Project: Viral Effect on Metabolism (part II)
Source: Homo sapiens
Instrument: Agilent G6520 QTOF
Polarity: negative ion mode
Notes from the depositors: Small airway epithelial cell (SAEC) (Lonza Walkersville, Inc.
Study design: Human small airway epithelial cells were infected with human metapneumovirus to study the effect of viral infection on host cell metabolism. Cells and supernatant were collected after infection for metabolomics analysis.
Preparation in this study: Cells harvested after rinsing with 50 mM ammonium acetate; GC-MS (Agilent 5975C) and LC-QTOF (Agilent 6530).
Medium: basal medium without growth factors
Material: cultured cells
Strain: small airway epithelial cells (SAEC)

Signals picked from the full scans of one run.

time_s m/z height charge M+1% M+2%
825 199.170 9.1e2 - - -
825 380.978 9.1e2 - - -
826 1177.237 1.6e3 - - -
826 281.249 1.6e3 - - -
826 337.234 1.6e3 - - -
826 1034.989 1.5e3 - - -
826 180.991 1.3e3 - - -
826 325.183 1.2e3 - - -
826 940.003 1.1e3 - - -
826 119.136 9.9e2 - - -
826 419.248 9.5e2 - - -
826 445.274 9.2e2 - - -
826 691.975 9.1e2 - - -
826 254.022 8.5e2 - - -
826 269.242 7.6e2 - - -
827 499.277 8.2e2 - - -
828 318.148 1.0e3 - - -
829 463.287 1.6e3 - - -
829 540.315 1.1e3 - - -
829 271.083 8.9e2 - - -
830 417.269 1.4e3 - - -
830 334.144 1.0e3 - - -
831 488.284 1.3e3 - - -
831 347.211 1.3e3 - - -
831 210.919 9.7e2 - - -
831 406.248 8.6e2 - - -
831 664.342 8.0e2 - - -
832 460.303 1.1e3 - - -
832 556.321 8.3e2 - - -
833 195.034 9.5e2 - - -
833 663.346 9.4e2 - - -
833 418.256 9.1e2 - - -
833 563.353 7.8e2 - - -
834 208.936 7.4e2 - - -
835 538.321 7.9e2 - - -
836 262.077 8.6e2 - - -
836 635.364 8.3e2 - - -
836 255.024 8.3e2 - - -
837 565.322 8.9e2 - - -
837 445.274 8.1e2 - - -
837 312.984 7.6e2 - - -
837 263.101 7.4e2 - - -
838 291.101 1.3e3 - - -
838 418.251 1.2e3 - - -
838 415.267 8.2e2 - - -
838 444.244 7.7e2 - - -
838 365.102 7.6e2 - - -
839 220.887 1.3e3 - - -
839 194.937 1.1e3 - - -
839 347.209 1.0e3 - - -
841 450.307 1.3e3 - - -
841 463.280 1.3e3 - - -
841 351.095 9.3e2 - - -
841 564.344 8.4e2 - - -
841 503.279 8.3e2 - - -
842 565.315 9.3e2 - - -
843 477.323 8.1e2 - - -
844 471.259 1.2e3 - - -
844 430.250 8.5e2 - - -
845 415.275 9.0e2 - - -
845 503.287 8.0e2 - - -
845 637.347 7.4e2 - - -
846 205.054 1.0e3 - - -
846 446.254 8.9e2 - - -
847 361.189 8.6e2 - - -
848 624.403 8.6e2 - - -
848 372.107 8.5e2 - - -
849 330.986 1.2e3 - - -
849 755.456 1.2e3 - - -
850 365.229 1.6e3 - - -
850 448.270 1.4e3 - - -
850 391.244 1.1e3 - - -
850 334.144 9.1e2 - - -
850 540.319 8.8e2 - - -
850 352.033 7.5e2 - - -
851 192.069 1.1e3 - - -
851 198.955 7.7e2 - - -
852 540.309 1.1e3 - - -
852 210.916 8.7e2 - - -
852 248.047 7.5e2 - - -
853 205.053 1.1e3 - - -
853 431.273 8.4e2 - - -
853 389.267 7.7e2 - - -
854 347.211 1.5e3 - - -
854 209.071 9.7e2 - - -
854 234.926 9.2e2 - - -
854 255.020 7.8e2 - - -
855 337.231 1.1e3 - - -
855 365.237 9.8e2 - - -
855 490.292 9.4e2 - - -
855 275.107 9.1e2 - - -
855 276.222 8.7e2 - - -
855 306.076 7.7e2 - - -
856 463.282 1.5e3 - - -
856 706.994 8.2e2 - - -
856 499.274 7.5e2 - - -
856 176.978 7.4e2 - - -
858 180.991 1.0e3 - - -
859 471.263 1.2e3 - - -
859 540.317 9.3e2 - - -
859 318.143 7.8e2 - - -
860 198.952 7.9e2 - - -
861 591.339 1.1e3 - - -
861 297.028 8.1e2 - - -
861 663.353 7.8e2 - - -
862 417.268 1.2e3 - - -
862 624.407 1.1e3 - - -
862 497.271 1.1e3 - - -
862 352.039 9.1e2 - - -
863 474.269 8.8e2 - - -
863 430.971 8.0e2 - - -
864 235.179 1.0e3 - - -
864 431.277 9.4e2 - - -
864 116.072 9.0e2 - - -
864 415.273 7.6e2 - - -
865 254.022 7.7e2 - - -
866 609.355 1.4e3 - - -
866 119.135 8.0e2 - - -
866 497.278 7.9e2 - - -
867 472.254 1.3e3 - - -
867 513.284 1.0e3 - - -
868 194.939 1.1e3 - - -
868 409.278 9.1e2 - - -
869 515.293 1.3e3 - - -
869 330.982 1.1e3 - - -
869 306.078 1.0e3 - - -
869 488.279 1.0e3 - - -
869 423.277 9.0e2 - - -
869 462.276 7.7e2 - - -
870 364.237 1.3e3 - - -
870 388.131 7.6e2 - - -
871 156.949 1.2e3 - - -
871 477.325 8.0e2 - - -
872 196.994 1.5e3 - - -
872 446.255 8.2e2 - - -
872 472.262 8.2e2 - - -
872 122.035 8.0e2 - - -
873 291.101 1.1e3 - - -
873 233.924 8.4e2 - - -
873 621.355 7.9e2 - - -
873 406.243 7.5e2 - - -
874 339.035 1.3e3 1 27 -
874 205.055 1.0e3 - - -
877 230.989 1.4e3 - - -
877 275.106 1.1e3 - - -
877 477.318 9.0e2 - - -
877 210.920 8.4e2 - - -
877 276.219 8.2e2 - - -
878 155.947 1.6e3 - - -
878 265.146 8.4e2 - - -
879 450.313 1.3e3 - - -
879 488.283 1.0e3 - - -
879 462.286 9.1e2 - - -
879 312.985 8.4e2 - - -
879 592.321 7.8e2 - - -
880 445.282 9.7e2 - - -
880 415.276 7.4e2 - - -
881 497.276 1.1e3 - - -
881 517.284 8.0e2 - - -
882 365.232 1.3e3 - - -
882 280.985 1.2e3 - - -
882 271.080 8.2e2 - - -
882 436.285 8.0e2 - - -
883 263.039 9.7e2 - - -
883 457.291 8.2e2 - - -
883 600.375 8.0e2 - - -
884 345.088 1.3e3 - - -
884 409.274 9.6e2 - - -
884 210.923 8.5e2 - - -
885 513.291 8.1e2 - - -
886 330.986 1.5e3 - - -
886 431.276 9.0e2 - - -
886 474.285 8.9e2 - - -
887 499.292 7.4e2 - - -
888 430.974 9.3e2 - - -
888 389.266 7.6e2 - - -
888 372.112 7.5e2 - - -
889 1034.984 8.6e2 - - -
890 281.251 8.4e2 - - -
890 192.070 8.3e2 - - -
890 341.031 7.6e2 - - -
891 462.281 9.5e2 - - -
891 625.397 9.3e2 - - -
891 388.133 8.5e2 - - -
891 501.267 7.6e2 - - -
893 609.350 1.3e3 - - -
893 419.264 1.1e3 - - -
893 488.960 1.1e3 - - -
894 327.018 1.2e3 - - -
894 448.265 1.1e3 - - -
894 180.993 9.6e2 - - -
894 198.955 9.3e2 - - -
894 472.260 8.4e2 - - -
894 269.245 7.9e2 - - -
896 409.277 1.1e3 - - -
896 445.288 9.7e2 - - -
896 351.094 9.1e2 - - -
896 565.321 8.7e2 - - -
897 330.983 1.4e3 - - -
897 475.301 1.3e3 - - -
897 417.267 1.1e3 - - -
897 436.279 8.5e2 - - -
898 194.935 1.4e3 - - -
898 327.015 1.2e3 - - -
898 450.308 1.2e3 - - -
898 352.037 1.1e3 - - -
898 406.248 8.8e2 - - -
898 472.253 8.3e2 - - -
898 297.200 8.1e2 - - -
898 265.146 7.9e2 - - -
898 477.324 7.4e2 - - -
899 241.218 9.5e2 - - -
900 438.964 1.2e3 - - -
900 210.922 9.4e2 - - -
900 431.269 8.2e2 - - -
901 380.975 1.2e3 - - -
901 234.922 9.4e2 - - -
902 365.233 1.3e3 - - -
902 334.147 7.7e2 - - -
903 275.105 1.1e3 - - -
903 263.041 9.4e2 - - -
903 497.275 9.0e2 - - -
904 132.997 1.3e3 - - -
905 365.237 1.2e3 - - -
905 281.248 1.1e3 - - -
905 199.171 8.8e2 - - -
905 271.028 8.1e2 - - -
907 515.293 1.1e3 - - -
907 490.307 7.7e2 - - -
908 339.032 1.6e3 - - -
908 388.970 1.1e3 - - -
908 419.264 7.7e2 - - -
909 192.069 1.1e3 - - -
909 286.911 1.0e3 - - -
909 316.061 7.4e2 - - -
910 292.891 1.3e3 - - -
910 445.285 8.6e2 - - -
910 488.278 7.7e2 - - -
911 540.311 8.0e2 - - -
911 603.346 7.8e2 - - -
911 499.274 7.8e2 - - -
912 220.065 9.5e2 - - -
912 436.279 8.4e2 - - -
912 460.302 8.1e2 - - -
912 472.258 7.5e2 - - -
913 230.988 1.3e3 - - -
913 261.125 1.1e3 - - -
913 263.042 8.0e2 - - -
914 417.270 9.9e2 - - -
914 210.925 9.7e2 - - -
914 199.169 8.9e2 - - -
914 215.035 8.3e2 - - -
914 635.356 7.7e2 - - -
915 312.986 9.5e2 - - -
915 490.301 7.5e2 - - -
917 280.985 1.2e3 - - -
917 351.093 8.6e2 - - -
918 195.033 1.1e3 - - -
918 233.924 9.9e2 - - -
919 180.991 1.3e3 - - -
919 304.171 8.2e2 - - -
919 254.022 8.1e2 - - -
920 325.174 1.5e3 - - -
920 291.092 1.1e3 - - -
920 198.956 8.9e2 - - -
920 565.320 8.6e2 - - -
920 625.397 8.0e2 - - -
921 366.987 1.1e3 - - -
921 132.999 1.1e3 - - -
922 194.937 1.4e3 - - -
922 276.222 1.1e3 - - -
922 352.032 9.8e2 - - -
923 366.982 1.4e3 - - -
924 365.229 1.6e3 - - -
924 514.305 9.7e2 - - -
925 463.290 1.5e3 - - -
925 210.923 8.9e2 - - -
925 253.068 8.9e2 - - -
925 430.247 7.9e2 - - -
925 392.240 7.7e2 - - -
925 116.072 7.4e2 - - -
926 431.277 1.0e3 - - -
926 337.231 1.0e3 - - -
926 446.263 7.8e2 - - -
927 272.149 1.5e3 - - -
927 418.253 1.1e3 - - -
928 208.934 1.5e3 - - -
928 436.277 8.4e2 - - -
928 538.325 8.0e2 - - -
928 134.971 7.5e2 - - -
929 325.169 1.6e3 - - -
929 450.311 1.4e3 - - -
929 330.987 1.0e3 - - -
929 198.958 1.0e3 - - -
929 312.989 8.1e2 - - -
929 345.004 7.5e2 - - -
930 209.069 1.4e3 - - -
930 345.085 9.2e2 - - -
930 263.039 9.1e2 - - -
930 217.104 8.1e2 - - -
930 477.321 7.7e2 - - -
931 211.057 9.5e2 - - -
932 241.216 9.5e2 - - -
932 462.290 7.5e2 - - -
933 156.946 1.4e3 - - -
933 310.899 7.7e2 - - -
933 145.050 7.6e2 - - -
934 198.955 1.1e3 - - -
934 281.249 1.0e3 - - -
934 194.986 9.3e2 - - -
935 365.235 1.5e3 - - -
935 173.078 1.4e3 - - -
935 147.030 1.4e3 - - -
935 194.939 1.3e3 - - -
935 180.991 1.1e3 - - -
936 706.994 8.8e2 - - -
936 572.082 8.3e2 - - -
937 71.014 1.6e3 - - -
937 205.052 8.2e2 - - -
938 572.075 8.0e2 - - -
939 236.989 1.4e3 - - -
939 304.172 9.1e2 - - -
940 418.251 1.3e3 - - -
941 144.992 9.0e2 - - -
941 474.280 8.5e2 - - -
941 564.348 7.4e2 - - -
942 230.991 1.2e3 - - -
942 183.005 8.3e2 - - -
942 406.248 8.1e2 - - -
942 217.104 8.0e2 - - -
942 511.312 7.7e2 - - -
943 304.170 1.3e3 - - -
943 489.286 1.2e3 - - -
943 419.265 1.1e3 - - -
943 423.282 1.0e3 - - -
943 385.091 8.9e2 - - -
943 477.328 8.5e2 - - -
943 565.326 8.1e2 - - -
943 119.136 7.9e2 - - -
943 538.331 7.9e2 - - -
943 186.979 7.5e2 - - -
943 269.248 7.4e2 - - -
945 188.937 1.0e3 - - -
945 297.202 8.9e2 - - -
945 563.354 7.7e2 - - -
946 194.940 1.3e3 - - -
946 210.924 1.0e3 - - -
946 205.055 7.4e2 - - -
947 60.993 1.0e3 - - -
947 116.072 7.4e2 - - -
948 605.996 9.8e2 - - -
948 274.055 9.0e2 - - -
949 156.949 1.1e3 - - -
950 489.292 1.1e3 - - -
951 448.271 1.4e3 - - -
951 698.121 1.1e3 - - -
951 230.986 1.0e3 - - -
951 253.071 7.6e2 - - -
951 822.105 7.5e2 - - -
952 193.982 1.4e3 - - -
952 391.572 9.2e2 - - -
952 267.044 8.6e2 - - -
952 565.316 8.1e2 - - -
953 327.012 8.7e2 - - -
954 138.982 1.3e3 - - -
954 406.247 8.6e2 - - -
955 208.933 1.3e3 - - -
955 286.911 1.2e3 - - -
955 343.020 7.4e2 - - -
956 133.007 1.2e3 - - -
956 241.215 1.1e3 - - -
956 188.978 8.0e2 - - -
957 384.989 9.5e2 - - -
957 356.991 9.0e2 - - -
957 490.308 8.7e2 - - -
958 88.987 8.1e2 - - -
959 281.247 7.7e2 - - -
960 210.972 1.1e3 - - -
960 175.161 9.3e2 - - -
961 287.952 1.1e3 - - -
961 289.949 9.0e2 - - -
961 366.929 8.9e2 - - -
962 209.067 1.1e3 - - -
962 280.982 9.8e2 - - -
963 132.999 1.0e3 - - -
963 419.271 9.2e2 - - -
964 436.284 7.6e2 - - -
965 463.289 1.4e3 1 41 -
965 199.170 1.1e3 - - -
965 210.916 7.9e2 - - -
966 392.244 7.4e2 - - -
967 450.313 1.5e3 - - -
967 194.937 1.4e3 - - -
967 457.289 8.2e2 - - -
967 261.127 7.9e2 - - -
968 489.288 1.3e3 - - -
968 112.986 9.5e2 - - -
969 423.280 1.1e3 - - -
969 263.036 8.8e2 - - -
970 253.217 1.3e3 - - -
